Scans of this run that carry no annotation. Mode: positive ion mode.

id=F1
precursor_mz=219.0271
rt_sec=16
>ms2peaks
m/z 82.9446 intensidad 27
m/z 90.9775 intensidad 57
m/z 104.9921 intensidad 27
m/z 116.1039 intensidad 28
m/z 129.0038 intensidad 262
m/z 130.0521 intensidad 40
m/z 131.0148 intensidad 49
m/z 137.0048 intensidad 33
m/z 138.0329 intensidad 32
m/z 140.0645 intensidad 39
m/z 141.0036 intensidad 28
m/z 141.0388 intensidad 31
m/z 143.0184 intensidad 108
m/z 144.0203 intensidad 31
m/z 145.0405 intensidad 34
m/z 145.0815 intensidad 44
m/z 147.0130 intensidad 382
m/z 147.0495 intensidad 30
m/z 147.0719 intensidad 31
m/z 148.0131 intensidad 33
m/z 149.0067 intensidad 27
m/z 149.9922 intensidad 103
m/z 156.0221 intensidad 51
m/z 159.0126 intensidad 149
m/z 159.0514 intensidad 27
m/z 160.0990 intensidad 37
m/z 161.0294 intensidad 112
m/z 175.0445 intensidad 27
m/z 176.1150 intensidad 29
m/z 177.0240 intensidad 297
m/z 178.0221 intensidad 111
m/z 189.0311 intensidad 36
m/z 193.0143 intensidad 31
m/z 195.9996 intensidad 32
m/z 201.1521 intensidad 36
m/z 219.0301 intensidad 1000

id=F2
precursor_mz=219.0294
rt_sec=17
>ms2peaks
m/z 99.0559 intensidad 42
m/z 102.9725 intensidad 33
m/z 104.0534 intensidad 41
m/z 113.0267 intensidad 43
m/z 114.0462 intensidad 41
m/z 119.0189 intensidad 90
m/z 123.0376 intensidad 34
m/z 129.0039 intensidad 441
m/z 131.0157 intensidad 56
m/z 141.0684 intensidad 34
m/z 143.0209 intensidad 220
m/z 144.1026 intensidad 33
m/z 147.0152 intensidad 695
m/z 148.0159 intensidad 79
m/z 155.0831 intensidad 48
m/z 159.0138 intensidad 285
m/z 161.0300 intensidad 220
m/z 162.0304 intensidad 43
m/z 165.0329 intensidad 41
m/z 171.0125 intensidad 53
m/z 172.1551 intensidad 37
m/z 173.0296 intensidad 150
m/z 174.0317 intensidad 42
m/z 177.0252 intensidad 218
m/z 178.0229 intensidad 38
m/z 179.0374 intensidad 40
m/z 183.0562 intensidad 34
m/z 185.1130 intensidad 37
m/z 189.0310 intensidad 79
m/z 191.0414 intensidad 61
m/z 195.0394 intensidad 70
m/z 195.1174 intensidad 35
m/z 200.0919 intensidad 58
m/z 200.1032 intensidad 58
m/z 202.0707 intensidad 48
m/z 219.0330 intensidad 1000

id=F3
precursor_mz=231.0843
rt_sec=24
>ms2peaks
m/z 84.0794 intensidad 50
m/z 86.0973 intensidad 50
m/z 88.0773 intensidad 80
m/z 113.0341 intensidad 52
m/z 113.0624 intensidad 104
m/z 114.0654 intensidad 99
m/z 118.0784 intensidad 55
m/z 124.0897 intensidad 62
m/z 126.0573 intensidad 70
m/z 128.1041 intensidad 94
m/z 129.1021 intensidad 50
m/z 135.0692 intensidad 48
m/z 138.0541 intensidad 52
m/z 145.0366 intensidad 50
m/z 153.0658 intensidad 53
m/z 157.0394 intensidad 80
m/z 158.0261 intensidad 47
m/z 167.0339 intensidad 57
m/z 169.0430 intensidad 73
m/z 170.9947 intensidad 55
m/z 186.0081 intensidad 62
m/z 186.0693 intensidad 50
m/z 187.1016 intensidad 50
m/z 190.9621 intensidad 134
m/z 194.9750 intensidad 53
m/z 196.1052 intensidad 50
m/z 203.0394 intensidad 55
m/z 207.0175 intensidad 105
m/z 208.9744 intensidad 65
m/z 209.1023 intensidad 50
m/z 213.0884 intensidad 70
m/z 214.0796 intensidad 63
m/z 214.1112 intensidad 57
m/z 215.0780 intensidad 48
m/z 229.0739 intensidad 52
m/z 231.0843 intensidad 1000

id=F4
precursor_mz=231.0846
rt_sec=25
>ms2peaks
m/z 85.0261 intensidad 47
m/z 85.0405 intensidad 43
m/z 85.0757 intensidad 55
m/z 87.0575 intensidad 58
m/z 90.0589 intensidad 56
m/z 101.0231 intensidad 79
m/z 102.0542 intensidad 45
m/z 114.0661 intensidad 88
m/z 116.0656 intensidad 43
m/z 130.0062 intensidad 48
m/z 132.1017 intensidad 42
m/z 140.0793 intensidad 43
m/z 141.0656 intensidad 55
m/z 154.0869 intensidad 45
m/z 160.9662 intensidad 66
m/z 161.0341 intensidad 45
m/z 169.0651 intensidad 51
m/z 174.0590 intensidad 48
m/z 174.9815 intensidad 71
m/z 180.9286 intensidad 53
m/z 184.0526 intensidad 42
m/z 186.1141 intensidad 51
m/z 188.0788 intensidad 53
m/z 189.1215 intensidad 50
m/z 191.0288 intensidad 50
m/z 196.0592 intensidad 71
m/z 197.0422 intensidad 59
m/z 203.0415 intensidad 55
m/z 204.0394 intensidad 43
m/z 207.0197 intensidad 48
m/z 207.9768 intensidad 51
m/z 208.9810 intensidad 64
m/z 213.0272 intensidad 61
m/z 213.0683 intensidad 67
m/z 218.2464 intensidad 67
m/z 231.0847 intensidad 1000

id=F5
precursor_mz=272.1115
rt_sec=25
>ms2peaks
m/z 81.0681 intensidad 82
m/z 88.0391 intensidad 97
m/z 94.0664 intensidad 82
m/z 95.0462 intensidad 71
m/z 127.0865 intensidad 136
m/z 130.0509 intensidad 74
m/z 130.0839 intensidad 71
m/z 132.1012 intensidad 77
m/z 136.0575 intensidad 91
m/z 137.0454 intensidad 68
m/z 140.0348 intensidad 188
m/z 145.0530 intensidad 68
m/z 147.0745 intensidad 77
m/z 148.0486 intensidad 71
m/z 153.0630 intensidad 68
m/z 154.9831 intensidad 77
m/z 157.0123 intensidad 77
m/z 159.0760 intensidad 71
m/z 160.0905 intensidad 88
m/z 177.0261 intensidad 74
m/z 181.0634 intensidad 97
m/z 184.0659 intensidad 111
m/z 197.0876 intensidad 105
m/z 199.1290 intensidad 74
m/z 209.0970 intensidad 80
m/z 210.0836 intensidad 182
m/z 210.1514 intensidad 74
m/z 221.1442 intensidad 71
m/z 222.9314 intensidad 97
m/z 231.0748 intensidad 190
m/z 241.1051 intensidad 88
m/z 253.0713 intensidad 108
m/z 255.1291 intensidad 82
m/z 267.0374 intensidad 77
m/z 268.3142 intensidad 80
m/z 272.1117 intensidad 1000

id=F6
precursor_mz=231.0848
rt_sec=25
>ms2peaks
m/z 81.0350 intensidad 39
m/z 86.0613 intensidad 99
m/z 90.0520 intensidad 31
m/z 100.9665 intensidad 29
m/z 108.0440 intensidad 30
m/z 114.0649 intensidad 91
m/z 116.0710 intensidad 53
m/z 119.0480 intensidad 33
m/z 122.0593 intensidad 44
m/z 123.0117 intensidad 35
m/z 129.0515 intensidad 31
m/z 133.0358 intensidad 39
m/z 136.0418 intensidad 38
m/z 141.0154 intensidad 31
m/z 160.0617 intensidad 38
m/z 162.9694 intensidad 34
m/z 177.0047 intensidad 33
m/z 177.0229 intensidad 33
m/z 177.0535 intensidad 43
m/z 183.0371 intensidad 38
m/z 184.1111 intensidad 73
m/z 186.1097 intensidad 37
m/z 188.0933 intensidad 40
m/z 195.0653 intensidad 30
m/z 199.0401 intensidad 42
m/z 203.0405 intensidad 31
m/z 205.0030 intensidad 30
m/z 205.0409 intensidad 34
m/z 206.0212 intensidad 34
m/z 206.9830 intensidad 30
m/z 208.9755 intensidad 91
m/z 213.1032 intensidad 31
m/z 214.0784 intensidad 55
m/z 214.1050 intensidad 29
m/z 215.1035 intensidad 47
m/z 231.0846 intensidad 1000

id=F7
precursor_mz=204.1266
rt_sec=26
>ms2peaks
m/z 84.0778 intensidad 79
m/z 85.0849 intensidad 99
m/z 86.0976 intensidad 188
m/z 102.0863 intensidad 86
m/z 103.0162 intensidad 99
m/z 111.0471 intensidad 96
m/z 114.0568 intensidad 73
m/z 116.0650 intensidad 76
m/z 118.9682 intensidad 69
m/z 128.1033 intensidad 79
m/z 132.0752 intensidad 66
m/z 134.9958 intensidad 66
m/z 143.1224 intensidad 99
m/z 144.0976 intensidad 69
m/z 145.0553 intensidad 89
m/z 154.0413 intensidad 102
m/z 156.9785 intensidad 69
m/z 158.0112 intensidad 129
m/z 158.0331 intensidad 76
m/z 158.0880 intensidad 102
m/z 158.1181 intensidad 465
m/z 160.0504 intensidad 69
m/z 160.1423 intensidad 79
m/z 162.0536 intensidad 165
m/z 168.0676 intensidad 149
m/z 171.0458 intensidad 86
m/z 173.0271 intensidad 89
m/z 174.9919 intensidad 89
m/z 175.0813 intensidad 79
m/z 176.0067 intensidad 73
m/z 177.0328 intensidad 112
m/z 181.0538 intensidad 66
m/z 182.0437 intensidad 66
m/z 188.0646 intensidad 69
m/z 193.0033 intensidad 155
m/z 204.1281 intensidad 1000

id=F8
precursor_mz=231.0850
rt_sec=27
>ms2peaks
m/z 85.0280 intensidad 71
m/z 112.0393 intensidad 71
m/z 113.9643 intensidad 57
m/z 114.0369 intensidad 82
m/z 114.0650 intensidad 123
m/z 116.0704 intensidad 128
m/z 117.0596 intensidad 68
m/z 126.0908 intensidad 65
m/z 131.9761 intensidad 90
m/z 139.0711 intensidad 55
m/z 140.0044 intensidad 55
m/z 141.0116 intensidad 55
m/z 147.1178 intensidad 71
m/z 152.9584 intensidad 60
m/z 153.0972 intensidad 55
m/z 163.0947 intensidad 57
m/z 166.0879 intensidad 55
m/z 171.0605 intensidad 74
m/z 184.0936 intensidad 55
m/z 185.0424 intensidad 52
m/z 186.0804 intensidad 95
m/z 188.0408 intensidad 71
m/z 188.0911 intensidad 82
m/z 189.0350 intensidad 71
m/z 197.0604 intensidad 84
m/z 205.1326 intensidad 90
m/z 207.0227 intensidad 123
m/z 207.9737 intensidad 57
m/z 208.9702 intensidad 60
m/z 209.0134 intensidad 52
m/z 212.0662 intensidad 74
m/z 212.0896 intensidad 93
m/z 213.1224 intensidad 79
m/z 214.0469 intensidad 74
m/z 219.0393 intensidad 82
m/z 231.0854 intensidad 1000

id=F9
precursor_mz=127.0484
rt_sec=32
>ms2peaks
m/z 80.9869 intensidad 55
m/z 84.9584 intensidad 372
m/z 102.9451 intensidad 41
m/z 102.9716 intensidad 108
m/z 105.0660 intensidad 116
m/z 110.0116 intensidad 71
m/z 127.0496 intensidad 1000

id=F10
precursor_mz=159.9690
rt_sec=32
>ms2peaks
m/z 97.9690 intensidad 140
m/z 99.0181 intensidad 200
m/z 100.0723 intensidad 215
m/z 111.0959 intensidad 135
m/z 113.9648 intensidad 100
m/z 114.0552 intensidad 150
m/z 115.9700 intensidad 105
m/z 115.9823 intensidad 115
m/z 118.0589 intensidad 125
m/z 118.9414 intensidad 115
m/z 120.0609 intensidad 105
m/z 128.0732 intensidad 120
m/z 136.0860 intensidad 125
m/z 140.9675 intensidad 85
m/z 141.9588 intensidad 170
m/z 142.0846 intensidad 140
m/z 143.0388 intensidad 120
m/z 146.9627 intensidad 230
m/z 147.1117 intensidad 110
m/z 148.0500 intensidad 140
m/z 153.0049 intensidad 75
m/z 159.9679 intensidad 1000

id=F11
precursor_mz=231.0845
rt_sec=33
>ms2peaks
m/z 86.0933 intensidad 113
m/z 98.9741 intensidad 101
m/z 100.0750 intensidad 93
m/z 110.0606 intensidad 101
m/z 113.0561 intensidad 82
m/z 114.0248 intensidad 152
m/z 116.0701 intensidad 144
m/z 119.0005 intensidad 132
m/z 126.0656 intensidad 89
m/z 128.9834 intensidad 144
m/z 141.0552 intensidad 171
m/z 142.0886 intensidad 82
m/z 143.0285 intensidad 121
m/z 152.0422 intensidad 82
m/z 158.0136 intensidad 187
m/z 161.9664 intensidad 132
m/z 162.0049 intensidad 74
m/z 162.9665 intensidad 54
m/z 176.0249 intensidad 117
m/z 185.0886 intensidad 105
m/z 186.0763 intensidad 101
m/z 186.1079 intensidad 109
m/z 187.0744 intensidad 128
m/z 190.9951 intensidad 105
m/z 196.0540 intensidad 82
m/z 198.0245 intensidad 105
m/z 207.0185 intensidad 93
m/z 212.0402 intensidad 78
m/z 213.1556 intensidad 89
m/z 215.1541 intensidad 187
m/z 221.0299 intensidad 125
m/z 224.9932 intensidad 66
m/z 231.0841 intensidad 1000

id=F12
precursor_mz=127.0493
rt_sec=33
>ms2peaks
m/z 84.9589 intensidad 384
m/z 102.9698 intensidad 105
m/z 103.9708 intensidad 131
m/z 110.0243 intensidad 83
m/z 119.0473 intensidad 114
m/z 127.0512 intensidad 1000

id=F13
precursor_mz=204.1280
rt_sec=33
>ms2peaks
m/z 84.9595 intensidad 115
m/z 85.0259 intensidad 151
m/z 87.9837 intensidad 67
m/z 111.0266 intensidad 139
m/z 116.0606 intensidad 145
m/z 121.9692 intensidad 236
m/z 141.9719 intensidad 200
m/z 146.1039 intensidad 121
m/z 156.0636 intensidad 109
m/z 156.1412 intensidad 212
m/z 156.9805 intensidad 176
m/z 156.9966 intensidad 151
m/z 157.9955 intensidad 133
m/z 158.0786 intensidad 121
m/z 158.1194 intensidad 1000
m/z 162.0717 intensidad 230
m/z 168.0772 intensidad 121
m/z 169.0853 intensidad 109
m/z 174.9891 intensidad 242
m/z 175.9874 intensidad 170
m/z 176.0056 intensidad 206
m/z 180.9838 intensidad 224
m/z 181.1098 intensidad 267
m/z 181.9332 intensidad 145
m/z 184.9656 intensidad 121
m/z 186.0746 intensidad 224
m/z 186.1271 intensidad 139
m/z 187.0537 intensidad 151
m/z 188.0330 intensidad 127
m/z 193.0038 intensidad 333
m/z 194.0432 intensidad 91

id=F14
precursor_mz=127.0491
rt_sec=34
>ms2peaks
m/z 80.0478 intensidad 63
m/z 83.0106 intensidad 50
m/z 84.9596 intensidad 275
m/z 102.9719 intensidad 39
m/z 105.0658 intensidad 30
m/z 110.9743 intensidad 50
m/z 112.1111 intensidad 77
m/z 116.9324 intensidad 80
m/z 116.9665 intensidad 63
m/z 122.0984 intensidad 99
m/z 127.0499 intensidad 1000

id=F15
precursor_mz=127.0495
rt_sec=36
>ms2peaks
m/z 80.9870 intensidad 95
m/z 84.9586 intensidad 1000
m/z 102.9743 intensidad 163
m/z 108.0063 intensidad 56
m/z 110.0247 intensidad 65
m/z 127.0486 intensidad 994

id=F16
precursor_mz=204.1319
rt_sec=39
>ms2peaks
m/z 87.0984 intensidad 140
m/z 90.0536 intensidad 140
m/z 98.0606 intensidad 104
m/z 114.0488 intensidad 126
m/z 114.0650 intensidad 90
m/z 114.9709 intensidad 108
m/z 116.0112 intensidad 72
m/z 128.9875 intensidad 135
m/z 134.0071 intensidad 104
m/z 139.1234 intensidad 104
m/z 146.0747 intensidad 81
m/z 157.0979 intensidad 59
m/z 158.1201 intensidad 604
m/z 158.9580 intensidad 81
m/z 159.1196 intensidad 189
m/z 160.1066 intensidad 68
m/z 164.0376 intensidad 176
m/z 174.1136 intensidad 122
m/z 175.1233 intensidad 108
m/z 175.9997 intensidad 86
m/z 179.9781 intensidad 99
m/z 181.0013 intensidad 117
m/z 186.0760 intensidad 144
m/z 186.1591 intensidad 81
m/z 186.9995 intensidad 81
m/z 188.0318 intensidad 90
m/z 204.1302 intensidad 1000

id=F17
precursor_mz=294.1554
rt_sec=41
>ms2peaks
m/z 83.0511 intensidad 78
m/z 88.0371 intensidad 116
m/z 127.0585 intensidad 96
m/z 138.0543 intensidad 215
m/z 144.1027 intensidad 498
m/z 145.0876 intensidad 78
m/z 147.0996 intensidad 116
m/z 149.0678 intensidad 123
m/z 152.0522 intensidad 116
m/z 163.0441 intensidad 102
m/z 168.1044 intensidad 82
m/z 173.1117 intensidad 82
m/z 176.0819 intensidad 106
m/z 185.0541 intensidad 136
m/z 188.0915 intensidad 96
m/z 199.9783 intensidad 96
m/z 210.1116 intensidad 89
m/z 213.1346 intensidad 78
m/z 214.0606 intensidad 154
m/z 219.0581 intensidad 89
m/z 221.1209 intensidad 96
m/z 230.1352 intensidad 212
m/z 247.0194 intensidad 106
m/z 248.1410 intensidad 171
m/z 249.1346 intensidad 96
m/z 258.1520 intensidad 181
m/z 265.0578 intensidad 89
m/z 266.9818 intensidad 133
m/z 267.7209 intensidad 133
m/z 275.2709 intensidad 99
m/z 276.1076 intensidad 188
m/z 276.1449 intensidad 1000
m/z 277.1072 intensidad 102
m/z 277.1499 intensidad 341
m/z 278.1164 intensidad 201
m/z 294.1575 intensidad 597

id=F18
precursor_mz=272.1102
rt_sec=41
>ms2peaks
m/z 84.0815 intensidad 61
m/z 110.0726 intensidad 150
m/z 111.0434 intensidad 51
m/z 111.1159 intensidad 96
m/z 112.0737 intensidad 94
m/z 114.0654 intensidad 86
m/z 125.1106 intensidad 94
m/z 130.0749 intensidad 75
m/z 137.0483 intensidad 123
m/z 151.0773 intensidad 59
m/z 152.0046 intensidad 43
m/z 155.9748 intensidad 94
m/z 156.0665 intensidad 48
m/z 161.0606 intensidad 45
m/z 166.0523 intensidad 94
m/z 173.0808 intensidad 70
m/z 177.0549 intensidad 53
m/z 185.0345 intensidad 61
m/z 187.9993 intensidad 96
m/z 193.0463 intensidad 70
m/z 193.0853 intensidad 75
m/z 197.1371 intensidad 43
m/z 202.0655 intensidad 59
m/z 204.0160 intensidad 48
m/z 209.0962 intensidad 45
m/z 219.0675 intensidad 78
m/z 220.0932 intensidad 56
m/z 231.0327 intensidad 61
m/z 232.9391 intensidad 70
m/z 254.0518 intensidad 83
m/z 255.1320 intensidad 67
m/z 255.1635 intensidad 56
m/z 256.0969 intensidad 45
m/z 256.1347 intensidad 51
m/z 270.1481 intensidad 67
m/z 272.1084 intensidad 1000

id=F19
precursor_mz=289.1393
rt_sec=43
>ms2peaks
m/z 118.0827 intensidad 127
m/z 130.0602 intensidad 151
m/z 130.0965 intensidad 98
m/z 140.0811 intensidad 94
m/z 153.0651 intensidad 102
m/z 161.1046 intensidad 159
m/z 174.1159 intensidad 131
m/z 175.0665 intensidad 102
m/z 175.0833 intensidad 110
m/z 175.1246 intensidad 216
m/z 185.1342 intensidad 127
m/z 186.1252 intensidad 102
m/z 202.9887 intensidad 86
m/z 206.0777 intensidad 102
m/z 208.0963 intensidad 90
m/z 211.1069 intensidad 90
m/z 213.1337 intensidad 155
m/z 216.9920 intensidad 90
m/z 223.1032 intensidad 106
m/z 225.1187 intensidad 127
m/z 228.0443 intensidad 102
m/z 229.1548 intensidad 82
m/z 238.0611 intensidad 102
m/z 244.9985 intensidad 106
m/z 245.1361 intensidad 102
m/z 247.0094 intensidad 114
m/z 249.0212 intensidad 122
m/z 253.0596 intensidad 114
m/z 253.1196 intensidad 98
m/z 254.1062 intensidad 90
m/z 259.0586 intensidad 102
m/z 270.1418 intensidad 118
m/z 273.1243 intensidad 98
m/z 279.1502 intensidad 122
m/z 287.1471 intensidad 122
m/z 289.1359 intensidad 1000

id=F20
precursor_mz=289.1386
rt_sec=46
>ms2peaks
m/z 109.0760 intensidad 99
m/z 111.0755 intensidad 60
m/z 112.0734 intensidad 71
m/z 133.0768 intensidad 65
m/z 136.0809 intensidad 71
m/z 139.0411 intensidad 85
m/z 143.1191 intensidad 136
m/z 144.0744 intensidad 67
m/z 159.0900 intensidad 58
m/z 161.0745 intensidad 62
m/z 163.0835 intensidad 120
m/z 166.0387 intensidad 94
m/z 171.1145 intensidad 88
m/z 181.0934 intensidad 74
m/z 185.0565 intensidad 60
m/z 191.9690 intensidad 76
m/z 193.1006 intensidad 85
m/z 199.1088 intensidad 127
m/z 199.1668 intensidad 111
m/z 202.1741 intensidad 67
m/z 205.1001 intensidad 69
m/z 208.0842 intensidad 60
m/z 214.0693 intensidad 60
m/z 225.0429 intensidad 62
m/z 225.0705 intensidad 71
m/z 229.0684 intensidad 60
m/z 235.1078 intensidad 97
m/z 242.1032 intensidad 60
m/z 246.8252 intensidad 69
m/z 252.0852 intensidad 97
m/z 270.0934 intensidad 67
m/z 271.1254 intensidad 85
m/z 271.1791 intensidad 117
m/z 278.0480 intensidad 60
m/z 280.0689 intensidad 67
m/z 289.1371 intensidad 1000

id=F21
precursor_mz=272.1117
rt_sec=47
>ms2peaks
m/z 112.1119 intensidad 48
m/z 112.9932 intensidad 55
m/z 125.1083 intensidad 43
m/z 127.0921 intensidad 105
m/z 129.1001 intensidad 67
m/z 147.9817 intensidad 55
m/z 153.0752 intensidad 60
m/z 163.0729 intensidad 45
m/z 167.0099 intensidad 64
m/z 182.0524 intensidad 45
m/z 184.0287 intensidad 52
m/z 187.9960 intensidad 55
m/z 191.0696 intensidad 52
m/z 209.1306 intensidad 69
m/z 210.1101 intensidad 86
m/z 230.0028 intensidad 33
m/z 231.0588 intensidad 83
m/z 243.0963 intensidad 50
m/z 248.9849 intensidad 45
m/z 253.0541 intensidad 79
m/z 254.1252 intensidad 86
m/z 255.0905 intensidad 71
m/z 256.1008 intensidad 105
m/z 257.0647 intensidad 45
m/z 257.2467 intensidad 50
m/z 270.1343 intensidad 62
m/z 272.1113 intensidad 1000

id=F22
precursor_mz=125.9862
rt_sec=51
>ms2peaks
m/z 84.9592 intensidad 1000
m/z 86.0777 intensidad 39

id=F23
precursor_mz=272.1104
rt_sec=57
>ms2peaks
m/z 83.0450 intensidad 89
m/z 84.0820 intensidad 105
m/z 85.0839 intensidad 156
m/z 116.0343 intensidad 70
m/z 119.0517 intensidad 140
m/z 129.0890 intensidad 86
m/z 134.0452 intensidad 86
m/z 137.0484 intensidad 93
m/z 139.0788 intensidad 97
m/z 152.0546 intensidad 78
m/z 159.0348 intensidad 125
m/z 175.0879 intensidad 113
m/z 179.1735 intensidad 97
m/z 181.0988 intensidad 43
m/z 183.1096 intensidad 105
m/z 201.1008 intensidad 74
m/z 209.0819 intensidad 97
m/z 216.0836 intensidad 58
m/z 226.1172 intensidad 47
m/z 226.1455 intensidad 93
m/z 231.9998 intensidad 97
m/z 250.0121 intensidad 82
m/z 253.0632 intensidad 121
m/z 253.1567 intensidad 89
m/z 254.1247 intensidad 109
m/z 255.9895 intensidad 78
m/z 260.0960 intensidad 78
m/z 272.1079 intensidad 1000

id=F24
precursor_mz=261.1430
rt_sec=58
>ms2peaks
m/z 84.0817 intensidad 104
m/z 90.0560 intensidad 88
m/z 95.0848 intensidad 179
m/z 98.9736 intensidad 124
m/z 129.1076 intensidad 104
m/z 130.9420 intensidad 100
m/z 136.0766 intensidad 187
m/z 140.1044 intensidad 199
m/z 141.0532 intensidad 135
m/z 144.0966 intensidad 84
m/z 151.0339 intensidad 112
m/z 154.0514 intensidad 88
m/z 161.0916 intensidad 96
m/z 162.0586 intensidad 96
m/z 164.1081 intensidad 88
m/z 165.1713 intensidad 143
m/z 174.1109 intensidad 124
m/z 197.1250 intensidad 104
m/z 197.1613 intensidad 92
m/z 199.1136 intensidad 112
m/z 200.1052 intensidad 96
m/z 200.1305 intensidad 92
m/z 206.0514 intensidad 96
m/z 216.0211 intensidad 195
m/z 218.1395 intensidad 315
m/z 228.1213 intensidad 458
m/z 232.8595 intensidad 96
m/z 239.0651 intensidad 88
m/z 241.9815 intensidad 131
m/z 242.0697 intensidad 207
m/z 242.1531 intensidad 299
m/z 243.1375 intensidad 299
m/z 246.0126 intensidad 100
m/z 246.1359 intensidad 1000
m/z 253.0624 intensidad 92
m/z 261.1450 intensidad 390

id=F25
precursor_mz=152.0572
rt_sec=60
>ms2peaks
m/z 107.0856 intensidad 145
m/z 128.0201 intensidad 91
m/z 150.0106 intensidad 149
m/z 152.0571 intensidad 1000

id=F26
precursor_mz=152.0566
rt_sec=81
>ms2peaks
m/z 89.0549 intensidad 65
m/z 110.0286 intensidad 62
m/z 123.9938 intensidad 74
m/z 124.0365 intensidad 39
m/z 124.0521 intensidad 62
m/z 128.0444 intensidad 39
m/z 129.0197 intensidad 44
m/z 130.0909 intensidad 67
m/z 133.0160 intensidad 60
m/z 134.9433 intensidad 51
m/z 136.0120 intensidad 48
m/z 146.0322 intensidad 69
m/z 146.9986 intensidad 58
m/z 152.0549 intensidad 1000

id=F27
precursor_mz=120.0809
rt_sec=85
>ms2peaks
m/z 103.0528 intensidad 71
m/z 120.0801 intensidad 1000

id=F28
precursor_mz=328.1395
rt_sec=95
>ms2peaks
m/z 84.0794 intensidad 255
m/z 101.0722 intensidad 159
m/z 110.0681 intensidad 168
m/z 111.0222 intensidad 141
m/z 120.0801 intensidad 232
m/z 126.0594 intensidad 245
m/z 132.0826 intensidad 545
m/z 152.0594 intensidad 173
m/z 166.0890 intensidad 200
m/z 172.0974 intensidad 159
m/z 174.0615 intensidad 186
m/z 178.0890 intensidad 236
m/z 184.0605 intensidad 164
m/z 187.1184 intensidad 259
m/z 193.0968 intensidad 209
m/z 196.0689 intensidad 186
m/z 214.1165 intensidad 150
m/z 215.1027 intensidad 191
m/z 215.1401 intensidad 309
m/z 216.0795 intensidad 195
m/z 217.1519 intensidad 195
m/z 219.0736 intensidad 186
m/z 229.0067 intensidad 173
m/z 244.1610 intensidad 250
m/z 245.0496 intensidad 191
m/z 266.1035 intensidad 168
m/z 282.6890 intensidad 146
m/z 285.1792 intensidad 155
m/z 308.1198 intensidad 195
m/z 310.1268 intensidad 577
m/z 318.1855 intensidad 182
m/z 321.6897 intensidad 177
m/z 322.1751 intensidad 209
m/z 325.6971 intensidad 146
m/z 326.1227 intensidad 405
m/z 328.1420 intensidad 1000

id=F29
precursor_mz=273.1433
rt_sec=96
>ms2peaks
m/z 84.0815 intensidad 519
m/z 86.0971 intensidad 600
m/z 116.0699 intensidad 644
m/z 118.0859 intensidad 200
m/z 125.0560 intensidad 275
m/z 128.1057 intensidad 206
m/z 142.0934 intensidad 263
m/z 144.0729 intensidad 175
m/z 147.0832 intensidad 188
m/z 152.0740 intensidad 213
m/z 153.0620 intensidad 163
m/z 155.0390 intensidad 288
m/z 157.1349 intensidad 306
m/z 158.0939 intensidad 181
m/z 164.0921 intensidad 244
m/z 173.1367 intensidad 237
m/z 175.1094 intensidad 300
m/z 176.0635 intensidad 206
m/z 177.0432 intensidad 169
m/z 178.0880 intensidad 244
m/z 185.1276 intensidad 444
m/z 189.1039 intensidad 169
m/z 192.0662 intensidad 338
m/z 199.0381 intensidad 300
m/z 208.1270 intensidad 169
m/z 211.1478 intensidad 194
m/z 213.1214 intensidad 281
m/z 216.0943 intensidad 244
m/z 231.0995 intensidad 275
m/z 231.1514 intensidad 219
m/z 244.1659 intensidad 200
m/z 248.8175 intensidad 200
m/z 252.0441 intensidad 306
m/z 256.0963 intensidad 225
m/z 263.0303 intensidad 206
m/z 273.1473 intensidad 1000

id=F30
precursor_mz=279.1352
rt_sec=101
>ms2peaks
m/z 81.0375 intensidad 172
m/z 110.0718 intensidad 201
m/z 115.0550 intensidad 134
m/z 116.0704 intensidad 1000
m/z 118.0885 intensidad 280
m/z 120.0790 intensidad 167
m/z 122.0653 intensidad 163
m/z 128.0681 intensidad 134
m/z 129.1086 intensidad 260
m/z 131.0620 intensidad 209
m/z 136.0762 intensidad 423
m/z 140.0998 intensidad 134
m/z 143.1157 intensidad 134
m/z 147.0517 intensidad 155
m/z 149.0279 intensidad 172
m/z 150.0396 intensidad 134
m/z 152.0582 intensidad 201
m/z 169.0847 intensidad 163
m/z 176.0696 intensidad 163
m/z 200.0709 intensidad 184
m/z 214.1439 intensidad 197
m/z 215.1499 intensidad 146
m/z 216.0955 intensidad 167
m/z 216.1164 intensidad 151
m/z 220.0889 intensidad 138
m/z 222.1018 intensidad 142
m/z 235.1033 intensidad 209
m/z 259.1146 intensidad 151
m/z 260.1084 intensidad 142
m/z 260.1514 intensidad 778
m/z 261.0881 intensidad 146
m/z 261.1599 intensidad 163
m/z 263.0996 intensidad 142
m/z 264.1346 intensidad 176
m/z 275.1423 intensidad 163
m/z 279.1342 intensidad 845

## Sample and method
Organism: Mus musculus
Mass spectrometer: maXis
Study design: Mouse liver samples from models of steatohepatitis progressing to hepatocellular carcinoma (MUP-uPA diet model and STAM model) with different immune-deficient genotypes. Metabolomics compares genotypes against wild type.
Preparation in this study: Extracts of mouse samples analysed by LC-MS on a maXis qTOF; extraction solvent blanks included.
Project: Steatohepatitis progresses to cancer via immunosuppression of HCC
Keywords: HCC, NAFLD, NASH
